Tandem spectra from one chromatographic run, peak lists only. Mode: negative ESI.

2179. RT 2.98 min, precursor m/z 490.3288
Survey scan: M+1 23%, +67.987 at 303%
<pre>
490.3297 100
195.9707 37
253.2177 37
87.9698 25
134.0512 25
142.9718 25
197.9664 25
248.9694 25
256.2407 25
78.9576 12
144.9680 12
162.0183 12
168.0398 12
224.0516 12
224.0748 12
246.9802 12
250.9644 12
301.9711 12
301.9906 12
303.9718 12
303.9889 12
345.0900 12
</pre>

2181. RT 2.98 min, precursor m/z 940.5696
<pre>
940.5555 100
303.2422 9
528.2971 9
304.2339 3
443.9719 3
528.3132 3
</pre>

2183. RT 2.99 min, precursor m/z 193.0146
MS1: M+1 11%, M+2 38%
<pre>
42.0005 100
97.0075 95
114.0359 75
71.0232 17
59.0244 4
</pre>

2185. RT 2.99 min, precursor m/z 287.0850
<pre>
92.9272 100
94.9235 67
135.0372 67
96.9217 33
224.9463 33
251.0690 33
251.0823 33
</pre>

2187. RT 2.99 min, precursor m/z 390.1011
<pre>
390.1022 100
272.0790 85
344.0935 78
230.0667 62
154.0610 31
41.9996 16
75.0103 16
85.0269 16
101.0116 16
111.0161 16
142.0592 16
147.0393 16
164.0654 16
255.0589 16
255.9596 16
288.0512 16
302.0736 16
328.1663 16
346.2917 16
</pre>

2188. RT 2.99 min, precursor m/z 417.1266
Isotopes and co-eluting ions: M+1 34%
<pre>
417.1281 100
287.0648 80
75.0066 40
230.0582 40
272.0698 40
390.0967 40
74.0278 20
97.0241 20
99.9988 20
101.0046 20
111.0191 20
142.0626 20
302.0760 20
331.0873 20
373.2291 20
</pre>

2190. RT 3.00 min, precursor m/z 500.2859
<pre>
303.2323 100
450.3094 84
500.2896 77
78.9613 31
134.0430 31
196.0395 31
483.0974 31
140.0151 16
140.9777 16
207.0215 16
259.2477 16
292.0933 16
417.1252 16
450.2676 16
462.2701 16
462.2792 16
482.0942 16
</pre>

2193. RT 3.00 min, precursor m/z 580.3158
<pre>
281.2475 100
480.3126 69
506.3200 60
255.2340 57
305.2469 57
528.3066 34
530.3206 34
481.2893 23
507.3322 23
224.0621 11
242.0847 11
249.0980 11
253.2109 11
303.2102 11
306.2371 11
330.7499 11
355.2496 11
481.3263 11
507.1677 11
580.3174 11
</pre>

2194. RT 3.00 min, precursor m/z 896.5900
<pre>
896.5919 100
860.5959 20
281.2381 11
506.3042 7
506.3453 7
305.2469 5
858.6061 5
89.0233 2
242.0737 2
255.2340 2
282.2334 2
305.2665 2
480.2942 2
528.2969 2
530.2947 2
861.5772 2
861.6102 2
893.7373 2
</pre>

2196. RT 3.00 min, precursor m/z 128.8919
<pre>
128.8941 100
128.8813 50
</pre>

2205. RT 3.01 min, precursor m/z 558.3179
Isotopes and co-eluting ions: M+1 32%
<pre>
281.2452 100
506.3232 90
508.3297 26
282.2546 15
283.2635 10
507.3101 5
224.0663 3
255.2272 3
282.2688 3
303.2347 3
504.7245 3
507.3386 3
</pre>

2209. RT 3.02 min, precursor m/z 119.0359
<pre>
59.0158 100
</pre>

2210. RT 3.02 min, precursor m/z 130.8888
<pre>
59.0169 100
</pre>

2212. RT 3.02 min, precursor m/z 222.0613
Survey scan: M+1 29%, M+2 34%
<pre>
119.0352 100
92.0246 40
46.9974 20
190.0404 20
</pre>

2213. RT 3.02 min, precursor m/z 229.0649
<pre>
46.9974 100
109.0412 68
74.0242 51
42.0005 34
57.9755 34
143.0273 34
85.0023 17
91.0539 17
92.9258 17
94.9194 17
96.9176 17
97.0421 17
141.0095 17
148.0447 17
</pre>

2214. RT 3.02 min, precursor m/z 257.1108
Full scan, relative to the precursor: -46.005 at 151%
<pre>
214.0553 100
137.0087 50
137.0235 50
</pre>

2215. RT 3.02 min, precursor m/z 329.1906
<pre>
310.9790 100
43.0018 67
257.9327 67
41.9996 33
70.9427 33
87.9659 33
87.9738 33
94.9222 33
111.9553 33
136.9330 33
140.9694 33
142.9684 33
154.9396 33
198.9541 33
224.9359 33
232.9295 33
</pre>

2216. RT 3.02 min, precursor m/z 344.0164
<pre>
186.0576 100
290.0341 100
92.9258 67
94.9236 67
223.9549 67
230.1372 67
257.1097 67
59.0115 33
96.9218 33
142.0660 33
150.8791 33
160.9719 33
178.9809 33
214.0533 33
246.0206 33
282.9398 33
308.0299 33
336.0377 33
</pre>

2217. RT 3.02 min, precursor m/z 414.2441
<pre>
134.0463 100
279.0111 26
380.2493 20
120.9778 13
204.0703 13
319.2349 13
336.2619 13
368.2565 13
42.9990 7
79.9571 7
120.0477 7
135.0487 7
186.0556 7
214.0492 7
229.1215 7
260.9951 7
279.0228 7
</pre>

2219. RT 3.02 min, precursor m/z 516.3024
<pre>
281.2500 100
344.0936 69
253.2244 44
253.2110 33
343.0856 33
344.1040 33
464.3027 33
478.2856 33
479.1433 33
134.0512 22
78.9576 11
143.0407 11
152.9973 11
208.8411 11
224.0727 11
241.2154 11
268.7956 11
270.0618 11
282.2453 11
465.3145 11
466.2819 11
466.3092 11
</pre>

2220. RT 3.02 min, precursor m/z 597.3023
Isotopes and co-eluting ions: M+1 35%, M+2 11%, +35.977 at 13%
<pre>
597.3004 100
152.9938 26
344.0962 26
437.2589 26
437.2795 26
464.3148 26
241.2088 13
302.9780 13
479.1433 13
519.2767 13
561.0007 13
579.2924 13
</pre>

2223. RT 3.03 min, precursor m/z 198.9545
<pre>
97.0034 100
114.0299 31
42.9981 24
163.0448 19
120.0369 14
71.0256 10
41.9960 5
116.9275 5
162.9299 5
163.0322 5
</pre>

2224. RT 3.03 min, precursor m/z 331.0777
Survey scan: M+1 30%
<pre>
258.9176 100
122.0233 32
78.0351 22
94.0235 22
110.0279 22
214.9073 22
41.9969 11
89.9685 11
111.0251 11
112.9372 11
124.0385 11
154.0541 11
198.9522 11
230.0604 11
232.9188 11
241.1543 11
257.9169 11
258.1088 11
259.9088 11
</pre>

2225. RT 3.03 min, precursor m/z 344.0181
<pre>
186.0595 100
257.1119 60
92.9245 40
94.9249 40
258.9108 40
290.0269 40
308.0348 40
42.9953 20
43.0009 20
74.0230 20
91.0499 20
94.0262 20
96.9135 20
142.0677 20
160.9684 20
168.0416 20
214.0492 20
</pre>

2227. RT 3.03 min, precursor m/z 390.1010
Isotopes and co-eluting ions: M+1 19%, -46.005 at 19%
<pre>
390.1024 100
272.0745 31
344.1014 31
230.0562 25
101.0060 19
288.0752 19
75.0054 12
111.0177 12
186.0518 12
204.0583 12
286.0896 12
297.0638 12
300.0695 12
302.0957 12
59.0125 6
79.9521 6
85.0256 6
142.0626 6
150.0328 6
215.0309 6
258.9108 6
314.0816 6
</pre>

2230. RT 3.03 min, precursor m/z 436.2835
<pre>
196.0317 100
78.9601 41
140.0151 16
239.2292 16
257.1097 16
287.0554 16
417.1139 16
92.9272 8
134.0463 8
140.9728 8
143.0457 8
193.9772 8
375.2189 8
375.2298 8
417.0852 8
</pre>

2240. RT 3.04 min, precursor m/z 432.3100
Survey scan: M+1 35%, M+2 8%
<pre>
432.3075 100
74.0230 21
413.9690 5
</pre>

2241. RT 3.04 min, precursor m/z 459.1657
<pre>
135.0438 100
179.0317 67
432.3104 67
91.0553 33
143.0441 33
149.0500 33
153.0634 33
193.9754 33
309.0938 33
425.2981 33
</pre>

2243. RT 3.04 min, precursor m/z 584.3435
<pre>
534.3572 100
309.2791 69
292.0839 35
532.3388 35
134.0463 17
307.2512 17
307.2733 17
310.2807 17
327.2304 17
485.7822 17
524.2647 17
526.3000 17
532.3550 17
535.3484 17
566.1012 17
567.1715 17
</pre>

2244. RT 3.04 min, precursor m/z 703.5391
<pre>
534.3475 100
92.9245 67
534.3735 67
208.8452 33
210.8420 33
309.2618 33
532.3388 33
536.2428 33
584.2374 33
</pre>

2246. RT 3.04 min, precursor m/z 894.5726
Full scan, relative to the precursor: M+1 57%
<pre>
894.5698 100
860.6130 46
858.5820 13
861.5530 10
860.5552 10
860.5429 8
703.5210 5
703.5433 5
860.5182 5
861.5943 5
400.7058 3
696.5132 3
703.5583 3
858.6355 3
859.6075 3
861.4830 3
861.6397 3
891.7689 3
</pre>

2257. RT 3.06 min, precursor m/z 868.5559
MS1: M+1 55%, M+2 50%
<pre>
868.5457 100
860.5923 42
552.3118 26
832.5674 21
832.5958 21
861.5819 21
860.5594 16
552.2953 10
832.5269 10
860.5140 10
300.7370 5
327.2126 5
327.2457 5
528.3134 5
833.5895 5
833.6179 5
861.6562 5
</pre>

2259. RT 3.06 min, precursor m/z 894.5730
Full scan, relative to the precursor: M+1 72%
<pre>
894.5614 100
885.5611 80
858.5737 23
858.6025 16
868.5746 10
886.5314 8
886.5063 6
832.5877 4
858.5449 4
858.6396 4
</pre>

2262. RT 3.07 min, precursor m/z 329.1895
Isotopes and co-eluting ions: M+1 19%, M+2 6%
<pre>
176.0697 100
257.9283 67
70.9451 33
87.9712 33
154.9414 33
208.9549 33
281.1511 33
283.1526 33
</pre>

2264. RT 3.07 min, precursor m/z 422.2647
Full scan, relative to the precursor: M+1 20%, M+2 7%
<pre>
134.0512 100
196.0455 100
78.9576 50
96.9605 50
150.0329 50
225.2163 50
253.0747 50
287.0626 50
297.0663 50
315.0735 50
343.2445 50
352.2239 50
</pre>

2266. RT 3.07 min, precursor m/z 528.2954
<pre>
253.2155 100
478.2918 68
303.2325 67
281.2524 33
224.0685 8
254.2137 5
344.0859 5
479.2818 5
78.9589 3
242.0739 3
259.2365 3
331.2537 3
331.2690 3
343.0883 3
344.1093 3
479.2942 3
</pre>

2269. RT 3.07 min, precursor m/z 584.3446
<pre>
329.2517 100
534.3539 100
524.2775 60
532.3355 60
554.3247 60
224.0643 40
242.0870 40
279.2412 40
281.2383 40
285.2490 40
309.2741 40
327.2228 40
504.3019 40
554.3380 40
134.0431 20
255.2184 20
255.2364 20
283.2330 20
307.2487 20
327.2126 20
387.2021 20
480.2636 20
</pre>

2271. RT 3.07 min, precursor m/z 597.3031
<pre>
597.3040 100
152.9904 28
283.2637 28
437.2561 28
595.3002 28
437.2355 14
479.2726 14
595.2590 14
</pre>

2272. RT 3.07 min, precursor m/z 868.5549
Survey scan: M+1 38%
<pre>
868.5456 100
832.5917 24
437.2443 5
437.2649 5
597.2937 5
595.2762 2
597.3246 2
833.5002 2
833.5651 2
865.8312 2
</pre>

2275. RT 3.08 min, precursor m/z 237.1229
<pre>
66.0339 100
195.1101 75
59.0201 50
165.0641 50
75.0054 25
116.9230 25
139.0442 25
148.0447 25
176.0343 25
176.0697 25
</pre>

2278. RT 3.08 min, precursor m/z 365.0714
<pre>
347.2443 100
329.2313 67
347.2600 67
41.9969 33
96.9633 33
134.0447 33
180.0635 33
201.1144 33
211.1339 33
215.1237 33
327.1135 33
</pre>

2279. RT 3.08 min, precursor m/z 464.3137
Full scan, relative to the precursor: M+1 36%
<pre>
196.0337 100
78.9589 60
140.0118 60
195.9747 60
267.2636 60
142.9718 40
197.9743 40
267.2314 40
347.2574 40
403.2525 40
134.0512 20
148.0361 20
152.9921 20
204.0624 20
250.9734 20
315.1708 20
</pre>

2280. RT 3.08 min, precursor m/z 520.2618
<pre>
464.3119 100
462.3006 36
295.2696 22
464.3452 21
142.9752 14
196.0356 14
403.2581 14
134.0480 7
135.0422 7
140.0135 7
195.9825 7
197.9644 7
250.9778 7
295.2527 7
315.0586 7
465.3055 7
482.2426 7
</pre>

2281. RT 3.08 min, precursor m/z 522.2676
<pre>
464.3028 100
462.2855 99
196.0317 36
295.2696 36
462.3127 36
463.3163 36
92.9313 18
94.9263 18
113.0194 18
141.0179 18
233.0990 18
295.2792 18
297.2794 18
344.1015 18
403.2497 18
522.2718 18
</pre>

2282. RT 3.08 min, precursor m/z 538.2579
<pre>
464.3119 100
283.2590 50
462.3127 50
480.3037 50
94.9263 25
140.0102 25
196.0219 25
281.2430 25
283.2708 25
341.2014 25
414.1319 25
462.2764 25
480.3283 25
522.3842 25
538.2523 25
</pre>

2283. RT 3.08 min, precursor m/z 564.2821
<pre>
506.3235 100
281.2571 47
281.2406 32
480.3037 32
564.2839 32
309.2791 16
478.2734 16
506.3456 16
507.3199 16
522.2493 16
528.2682 16
</pre>

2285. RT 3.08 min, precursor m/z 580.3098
<pre>
530.3306 100
528.3166 93
506.3361 86
281.2453 74
305.2471 48
303.2349 25
224.0727 15
303.2104 15
78.9626 10
259.2479 10
462.3006 10
526.2935 10
59.0115 5
94.9195 5
152.9991 5
271.0742 5
282.2548 5
297.0518 5
301.1977 5
304.2316 5
435.2369 5
464.2968 5
</pre>

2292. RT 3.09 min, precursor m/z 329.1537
<pre>
70.9450 100
72.0106 100
123.9555 100
257.9214 100
42.0024 50
42.9999 50
74.0241 50
87.9698 50
89.9698 50
92.9245 50
103.0498 50
107.0489 50
111.0517 50
128.0261 50
140.9727 50
146.0578 50
154.9448 50
162.0469 50
163.0393 50
174.0525 50
176.0696 50
</pre>

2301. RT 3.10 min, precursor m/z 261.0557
<pre>
114.0284 100
97.0020 67
139.0507 67
144.8681 67
75.0103 33
127.0502 33
</pre>

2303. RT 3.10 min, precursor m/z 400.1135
<pre>
354.0350 100
354.0535 100
282.0941 67
305.2150 67
322.2420 67
366.2475 67
42.9990 33
59.0125 33
187.1074 33
245.1265 33
305.2248 33
322.2621 33
381.9966 33
382.0103 33
400.1179 33
</pre>

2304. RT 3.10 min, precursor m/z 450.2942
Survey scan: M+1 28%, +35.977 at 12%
<pre>
253.2131 100
196.0355 58
78.9576 29
134.0462 29
254.2225 29
140.0067 14
152.9973 14
223.9569 14
253.2578 14
255.2340 14
318.8859 14
333.0922 14
354.0377 14
389.2285 14
</pre>

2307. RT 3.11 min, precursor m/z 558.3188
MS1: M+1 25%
<pre>
506.3168 100
281.2499 59
508.3392 23
283.2635 10
224.0684 10
507.3228 7
282.2546 4
303.2274 3
</pre>

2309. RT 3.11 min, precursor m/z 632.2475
<pre>
506.3231 100
110.8992 80
526.2996 60
281.2475 40
301.1975 20
500.2770 20
508.3075 20
576.3165 20
596.8573 20
614.1553 20
</pre>

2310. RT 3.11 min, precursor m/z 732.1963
<pre>
210.8398 100
92.9272 67
152.8808 67
208.8390 67
616.2429 67
632.3893 67
94.9208 33
150.8790 33
407.2038 33
645.4060 33
732.1914 33
</pre>

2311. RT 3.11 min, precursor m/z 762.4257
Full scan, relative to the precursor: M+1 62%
<pre>
92.9312 100
645.4560 100
732.3549 100
</pre>

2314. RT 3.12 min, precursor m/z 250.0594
<pre>
82.0387 100
74.0206 20
153.0617 20
234.1105 20
235.1135 20
</pre>

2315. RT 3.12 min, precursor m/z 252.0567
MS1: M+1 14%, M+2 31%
<pre>
82.0412 100
197.9585 100
42.0042 50
79.9496 50
179.9429 50
191.0432 50
197.9486 50
</pre>

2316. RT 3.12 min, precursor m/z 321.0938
<pre>
46.9964 100
148.0413 60
116.9276 23
172.0434 15
172.0507 15
187.0902 15
231.0761 15
42.0006 8
98.0580 8
98.0664 8
139.0856 8
141.0646 8
161.0682 8
181.0926 8
184.0411 8
211.0890 8
229.0982 8
231.0910 8
302.9365 8
</pre>

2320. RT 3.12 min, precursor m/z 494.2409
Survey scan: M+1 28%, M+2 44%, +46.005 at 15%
<pre>
436.2723 100
269.2520 26
255.2274 12
196.0376 9
452.2768 9
78.9576 6
153.0043 6
224.0643 6
227.1902 6
375.2245 6
434.9145 6
437.2825 6
452.2589 6
96.9287 3
134.0382 3
152.9939 3
227.2007 3
309.1061 3
317.0595 3
375.2436 3
376.1096 3
394.2151 3
</pre>

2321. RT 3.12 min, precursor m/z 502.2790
<pre>
436.2811 100
227.2007 60
305.2471 44
452.2738 35
269.2474 26
502.2845 26
277.2232 18
196.0317 9
224.0517 9
224.0769 9
228.2121 9
242.0826 9
255.2319 9
269.2612 9
277.1998 9
375.2436 9
387.1165 9
437.2766 9
452.3037 9
494.2300 9
494.2987 9
494.3394 9
</pre>

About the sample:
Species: Homo sapiens
Instrument: ABI Sciex 6600 TripleTOF
Strain: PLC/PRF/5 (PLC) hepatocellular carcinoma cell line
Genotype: circLARP2 knockout
Material: Cultured cells
Run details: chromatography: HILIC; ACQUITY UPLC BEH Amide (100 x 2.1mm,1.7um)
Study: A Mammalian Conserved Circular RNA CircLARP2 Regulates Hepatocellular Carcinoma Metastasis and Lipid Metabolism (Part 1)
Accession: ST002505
